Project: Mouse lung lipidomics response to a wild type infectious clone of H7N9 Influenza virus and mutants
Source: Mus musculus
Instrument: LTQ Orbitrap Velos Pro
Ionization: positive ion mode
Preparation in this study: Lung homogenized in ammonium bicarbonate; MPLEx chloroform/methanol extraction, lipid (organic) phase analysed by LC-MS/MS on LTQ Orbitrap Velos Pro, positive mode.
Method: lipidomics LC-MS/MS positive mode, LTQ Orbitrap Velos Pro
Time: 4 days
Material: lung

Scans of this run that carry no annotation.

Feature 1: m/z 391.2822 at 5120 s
113.0878|35
148.9735|100
166.9967|21
261.1043|22
279.1311|100
331.3624|4
373.3572|13

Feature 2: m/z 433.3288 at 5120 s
98.9837|100
149.0225|45
208.9519|14
210.9490|19

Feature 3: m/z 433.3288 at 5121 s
99.0481|15
127.0647|57
141.0747|63
148.9536|20
208.9426|5
211.0023|7
239.0716|3
275.1070|100
289.1670|85
293.1671|31
307.1878|24
319.0198|6
320.9505|52
322.0453|4
322.9259|41
323.9013|3
345.1399|4
373.3502|6
375.3956|4
397.2403|3
415.3753|23
416.2744|8

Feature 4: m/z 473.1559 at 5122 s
103.0748|11
116.9673|17
123.0408|9
181.0820|6
195.0348|100
195.0971|4
197.0778|3
209.0774|8
237.0815|34
255.1171|7
267.1182|10
281.1360|5
296.9402|13
313.1609|4
325.1607|6
341.1573|6
361.1552|9
417.2163|17

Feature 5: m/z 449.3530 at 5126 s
95.0846|4
100.1125|5
109.1008|5
123.1157|4
137.0972|3
149.0222|8
150.0261|8
151.0283|4
238.2446|3
389.2365|3
431.3146|5
449.3568|100

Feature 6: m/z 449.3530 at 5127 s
141.0382|73
142.0647|67
143.0863|16
148.9548|8
149.9533|6
150.9982|4
277.1918|5
289.1885|40
290.1040|85
291.1027|100
307.1383|9
308.1519|29
309.1321|23
335.1875|5
347.1330|6
349.2725|4
361.2639|6
375.3812|5
389.3253|27
391.3001|8
403.4403|5
407.2607|8
413.3237|9
421.4202|6
430.2936|5
431.3573|74
432.3374|9
433.1342|8

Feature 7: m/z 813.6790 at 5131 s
183.9568|100
627.5983|3
628.6151|28
631.1038|4
673.6554|4
725.5814|4
728.5626|7
753.6826|7
754.7659|8
755.6965|3
777.5515|3
795.0433|6
795.7727|40
796.6732|4

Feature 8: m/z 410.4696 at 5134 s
97.1284|4
100.0991|6
209.1509|5
211.2190|4
217.0326|100
222.2293|6
237.2268|4
239.2696|3
279.1929|7
280.1193|4
295.3120|5
309.2613|3
311.2655|7
323.2905|4
325.1792|7
336.3587|6
347.3568|3
348.3516|5
350.3470|24
351.2851|10
352.2733|10
353.3842|6
365.3331|8
366.2550|4
369.2415|7
375.4356|6
392.3800|77
393.3087|52

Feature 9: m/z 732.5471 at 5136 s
183.9498|100
672.3977|7
714.5555|24
715.5168|13

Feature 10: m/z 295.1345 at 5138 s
109.0433|4
123.0943|11
137.0799|6
149.1016|5
159.0499|3
177.2046|5
179.1404|4
181.0297|4
207.1341|7
221.0628|7
235.1519|14
237.0064|100
238.0878|4
249.1750|8
253.1523|10
259.2239|12
263.1465|5
267.1666|4
277.1529|87
278.1838|11

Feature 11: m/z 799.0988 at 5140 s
184.0113|15
363.2404|9
429.1414|17
497.4568|10
523.5885|10
543.6049|11
553.4152|10
571.3385|10
594.5770|10
605.3677|22
637.4156|10
657.6725|12
710.7465|14
711.8473|11
713.9484|9
725.7217|11
738.9069|22
739.6995|98
740.7635|66
741.8396|21
754.8502|12
755.7136|23
756.5763|11
763.7671|13
765.5242|12
780.8420|77
781.8792|100
782.7856|10

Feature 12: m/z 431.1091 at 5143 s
208.9536|13
211.0914|7
237.0696|51
318.9496|50
320.0296|4
320.9337|100
321.8593|8
343.0869|16
357.1879|5
371.2267|5
373.2513|3
413.3868|18
414.1935|5

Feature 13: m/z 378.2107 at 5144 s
97.1274|14
99.1221|13
101.0762|8
113.1445|10
115.1037|12
123.0401|11
151.1294|6
155.0357|6
157.0363|8
195.1841|10
248.2245|9
289.1892|8
291.1379|7
301.1604|7
315.2393|6
317.3636|9
318.2784|36
319.1514|9
320.1187|19
321.3216|8
333.1597|9
334.2798|6
335.1768|6
336.1620|14
343.2165|8
359.2641|31
360.2655|100
361.1845|52

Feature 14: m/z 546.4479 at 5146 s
446.5292|5
447.4305|100
486.5318|8
487.7230|4
511.4846|3
527.7917|4
528.4928|25
529.3752|27

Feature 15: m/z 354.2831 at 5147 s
103.0724|100
175.0503|67
336.3909|7
337.2491|30

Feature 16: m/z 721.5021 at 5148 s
184.0282|55
255.2142|13
385.2955|10
433.2712|10
489.3709|14
517.5519|15
533.4611|12
547.5791|10
551.5594|13
559.4956|16
561.3456|11
575.5857|15
589.5750|16
591.5204|21
597.5018|16
603.3823|15
607.4723|10
619.4043|15
623.5931|28
633.5338|17
647.4573|27
661.5900|61
663.5521|21
676.6238|13
685.6852|13
702.9015|15
703.6984|100
704.5343|23

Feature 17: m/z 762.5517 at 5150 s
100.1117|61
124.9991|5
184.0722|100
185.0759|4
495.2632|15
551.3246|8

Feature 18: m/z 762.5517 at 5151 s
184.0215|27
577.5336|5
607.4722|8
663.4607|100
664.1984|4
744.6879|9
745.7175|4

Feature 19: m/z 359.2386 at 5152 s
123.1110|12
137.1429|12
197.1552|10
203.2125|9
211.2227|23
213.1221|17
229.2289|14
247.2699|9
253.0902|9
255.2039|9
259.1889|10
271.2332|26
274.1838|9
282.9511|7
285.2349|24
297.1571|8
299.1532|25
299.9530|11
301.0501|9
303.1730|10
313.3254|15
314.3894|10
315.2723|7
317.2096|18
323.2430|18
331.3829|14
341.2053|100
342.2668|49

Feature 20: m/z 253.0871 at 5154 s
100.1116|5
108.9259|44
109.1005|3
116.9674|5
126.9364|12
132.9620|16
150.9728|5
168.9829|100
179.0667|4
195.0348|6
195.0988|4
211.0294|24
235.1662|4

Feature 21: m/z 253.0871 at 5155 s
153.1223|4
169.0078|8
175.1419|4
179.1273|3
193.0526|19
195.0569|22
207.2313|7
211.0067|100
217.2354|12
235.1894|67
236.2386|5

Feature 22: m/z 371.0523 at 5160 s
106.1363|4
111.0550|3
128.9665|22
147.0331|16
194.9663|18
203.0846|4
223.1511|4
237.1670|4
241.0786|22
255.0798|6
259.0924|64
268.1443|7
268.9015|4
283.2539|3
295.0897|7
297.1367|4
309.2749|4
311.1672|11
313.1905|4
328.9858|100
335.2281|4
352.3777|14
353.1702|34
354.3972|13
355.0804|36

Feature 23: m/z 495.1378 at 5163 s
259.0637|100
383.1389|13
439.2012|24

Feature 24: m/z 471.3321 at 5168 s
193.1727|11
195.1259|10
207.1814|13
209.1033|17
211.2384|13
237.1315|12
265.0985|12
267.2104|12
270.3075|23
271.2791|54
281.1422|16
283.1876|26
285.2567|10
309.3126|19
323.2552|21
331.2961|20
339.2770|26
341.2632|28
353.2460|12
371.3055|10
383.1930|29
397.2792|27
411.2226|60
413.2973|28
425.3912|12
436.5040|10
453.3795|100
454.3857|60

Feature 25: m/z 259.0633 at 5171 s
104.1134|3
111.0403|3
123.0993|5
147.1187|12
157.1377|30
158.0833|6
163.1554|7
175.1867|13
177.1389|8
181.1151|4
185.2177|4
187.0186|3
200.1251|4
201.2375|13
202.1874|3
203.0733|4
215.1223|24
216.1119|4
216.9643|71
223.2262|10
230.1844|4
231.1543|6
241.2580|100
242.2018|35

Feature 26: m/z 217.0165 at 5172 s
85.0534|5
111.0388|13
115.0967|18
121.0675|6
132.9703|20
135.0422|4
147.1494|5
155.0367|48
155.9753|9
157.0531|100
158.0566|19
161.1916|13
173.1028|71
173.9692|4
175.0718|34
176.0081|58
181.0416|10
185.0347|9
189.1692|15
198.2210|8
199.0949|76
200.1335|12

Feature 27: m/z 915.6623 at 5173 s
469.3554|100
470.7968|3
830.6119|4
855.8964|5
857.2122|5
896.9362|3
897.8711|10
898.8394|4

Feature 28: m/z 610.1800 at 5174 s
100.1117|3
149.0439|21
167.0542|4
221.0829|31
225.0412|3
239.0933|16
266.9974|7
281.0496|17
283.2615|13
285.0079|40
299.0601|20
344.9739|6
355.0676|100
400.9820|13
415.0343|8
418.9930|8

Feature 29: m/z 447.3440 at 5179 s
99.0713|17
141.0651|70
149.0275|5
289.1157|100
307.1838|30

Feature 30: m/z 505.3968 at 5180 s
184.9875|4
258.9832|4
283.1862|5
293.3061|4
309.2841|5
311.1617|9
319.2864|5
343.1353|7
345.2073|4
347.1935|4
357.2300|3
365.3201|4
375.3206|6
379.3833|4
407.4367|4
417.2452|8
419.3924|4
431.4045|5
445.4845|29
447.0736|26
460.3458|10
461.3701|4
463.4251|4
469.3887|7
470.3836|6
487.4240|100
488.3030|27
497.2322|13

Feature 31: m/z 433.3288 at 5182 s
98.9837|100
149.0224|41
208.9516|15
210.9487|18

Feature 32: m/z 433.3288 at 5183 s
85.1043|30
99.0842|15
127.0382|55
141.0212|68
148.9001|16
208.9156|4
210.8678|7
239.0730|4
275.0544|95
289.0507|100
293.1007|31
307.1471|23
318.9071|11
320.8759|52
321.8221|3
322.8706|43
345.0153|4
373.2038|3
375.2831|5
397.2227|5
415.3156|28
416.2295|5

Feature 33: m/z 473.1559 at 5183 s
103.0749|19
116.9675|18
123.0408|7
137.0570|5
167.1524|4
181.0826|6
195.0347|100
195.0968|3
197.0774|4
209.0777|5
237.0819|36
255.1183|7
267.1180|10
281.1359|6
296.9394|10
313.1613|4
325.1604|4
341.1568|7
361.1543|9
399.1976|3
404.8603|3
417.2160|13

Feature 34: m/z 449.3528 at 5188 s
95.0853|4
97.1001|4
100.1117|5
109.1007|7
123.1164|7
132.8566|3
133.1091|3
135.0775|3
137.1330|3
137.1396|3
147.0327|3
149.0217|6
150.0266|6
150.9843|3
151.1471|3
167.9029|3
239.0751|3
304.2302|2
309.8246|3
347.3951|3
361.3042|3
371.8397|3
381.7669|3
389.2289|5
431.3172|7
449.3560|100

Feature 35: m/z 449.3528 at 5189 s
85.1007|27
99.0924|20
100.1251|10
141.0532|75
142.0708|58
143.1614|15
148.9792|5
150.1340|5
289.2449|42
290.1594|97
291.1410|100
307.2813|7
308.2107|26
309.1967|34
319.2419|4
333.2688|5
361.3225|14
375.3414|6
389.2991|33
391.2689|17
403.4359|9
407.3362|4
413.3462|9
421.4243|4
430.2787|6
431.3744|84
432.3868|16
433.2328|9

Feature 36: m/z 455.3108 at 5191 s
193.0010|8
207.1294|11
209.0220|15
235.1758|8
251.1176|10
253.1172|9
261.2150|10
267.1144|20
281.2528|9
283.0696|13
293.2331|8
307.2619|9
315.1792|21
323.1121|16
325.1376|35
329.2006|20
337.2295|9
367.1257|20
377.2870|8
381.2257|18
395.2823|55
396.2823|8
397.1890|18
399.3031|9
419.3715|11
436.5330|8
437.3192|100
438.4091|27

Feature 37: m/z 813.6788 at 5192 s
184.0257|100
628.6082|26
673.6198|4
725.8156|3
753.0048|3
753.7754|9
754.7450|7
755.7080|4
756.6984|4
771.6160|4
794.8562|5
795.7529|44
796.7590|4

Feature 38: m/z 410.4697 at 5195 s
100.1401|7
216.9584|100
296.3051|7
323.2349|6
325.1633|8
332.3727|6
350.2242|27
351.2060|15
352.2470|6
353.2325|6
364.3058|5
365.3243|6
368.1890|5
369.1690|12
374.2941|5
375.2108|8
392.3070|67
393.2575|47

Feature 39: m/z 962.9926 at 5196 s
367.2386|12
407.2676|10
424.1048|12
443.2677|11
501.1850|15
530.4135|11
629.6383|13
652.7565|13
676.4705|20
769.0807|22
784.6154|11
832.7271|12
845.0321|10
846.3644|10
847.6606|11
872.7168|16
874.6772|19
875.6305|12
877.9355|20
902.7719|24
903.8947|12
905.0007|100
917.9406|19
926.8779|11
927.8340|15
931.6033|11
944.9128|39
945.9630|85

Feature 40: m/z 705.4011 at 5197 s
106.1034|3
118.9757|4
123.0401|6
137.0561|5
149.9616|4
181.0818|8
184.0719|73
185.0760|7
193.0818|4
195.0979|5
255.1189|6
259.0634|100
303.9102|3
325.6790|4
327.0747|6
351.1812|4
385.1632|3
387.2397|3
396.4516|4
434.1749|4
453.2196|8
469.3267|20
512.8934|5
579.3587|14

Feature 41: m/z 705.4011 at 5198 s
183.9809|8
259.0346|58
469.3640|100
559.4902|4
575.3471|4
579.5003|8
617.4743|4
631.4581|4
645.6241|11
687.0781|6
687.6978|14

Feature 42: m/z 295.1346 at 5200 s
123.0276|6
149.1571|8
157.1318|3
159.1715|4
177.1042|4
181.0876|4
207.0716|6
221.1755|5
235.0633|16
237.0471|100
238.0553|4
249.2141|5
253.2016|6
259.2774|11
267.2815|4
277.1057|79
278.1469|12

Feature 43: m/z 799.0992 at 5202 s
184.1025|15
411.1926|12
425.1866|9
429.1420|16
455.3127|9
511.2588|11
525.5385|16
545.5790|8
547.3985|9
595.2875|9
604.9756|19
627.5524|8
657.7031|15
669.5487|11
681.5730|10
710.9434|13
711.7267|13
714.0272|12
737.7070|8
738.5787|11
739.6340|100
740.7870|36
741.6494|19
755.6195|22
756.5673|16
763.7983|8
780.7390|63
781.8181|78

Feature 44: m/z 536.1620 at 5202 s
100.1117|5
147.0646|3
149.0440|59
167.0544|13
221.0829|12
223.0622|8
225.0418|4
239.0933|4
281.0496|78
299.0601|100
320.9163|3
326.9641|7
341.0157|9
344.9744|27
358.8419|4
359.0266|14
415.0344|40
417.8549|13
476.8680|10

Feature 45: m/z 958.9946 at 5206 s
255.0872|7
307.2579|8
381.1396|7
476.4594|9
512.7208|12
587.6794|10
604.5059|9
613.4432|9
671.4105|8
754.6670|16
763.6442|10
770.7924|7
785.3473|9
796.8336|7
797.6281|14
828.4362|7
839.1354|8
839.9874|19
857.2410|9
873.8156|19
884.5500|13
898.9187|37
899.7498|17
900.9890|63
910.0760|11
940.8934|100
941.8340|51
950.7220|9

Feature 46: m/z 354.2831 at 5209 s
103.0902|100
175.0949|72
337.2625|31

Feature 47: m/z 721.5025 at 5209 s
104.1398|3
123.0409|6
184.0721|100
185.0754|15
212.9861|3
226.2705|3
295.1449|3
489.8712|4
632.8746|4
703.7787|3

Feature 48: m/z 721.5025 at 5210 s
184.0015|25
335.2820|8
417.3813|8
419.3211|9
435.3664|12
443.4307|8
469.3766|11
473.3815|12
475.4195|10
477.3889|9
517.3602|11
531.4105|12
533.4869|19
559.4940|13
561.6781|9
575.3878|18
591.2414|31
597.5133|16
607.5674|10
623.5818|13
633.5094|20
636.2753|9
647.3835|27
661.4938|70
663.6416|22
685.4211|14
703.5720|100
704.6145|21

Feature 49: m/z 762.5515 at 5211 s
100.1117|63
124.9991|5
184.0722|100
185.0759|4
495.2632|15
551.3246|9

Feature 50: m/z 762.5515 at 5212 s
184.0575|29
577.6215|3
607.4711|8
663.5240|100
702.6824|4
744.7028|6

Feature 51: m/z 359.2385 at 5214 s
123.0553|11
137.1188|12
169.0823|9
181.1111|6
195.1079|8
197.1028|11
203.2021|6
211.0517|22
215.0506|9
231.2574|9
237.1655|6
252.7179|6
255.1503|10
267.1299|10
271.1991|37
285.1638|15
295.2894|7
299.1144|31
300.2454|7
301.2517|19
313.2130|13
314.2083|10
315.1712|6
317.1987|11
323.2520|12
331.1029|7
341.2630|100
342.2202|44
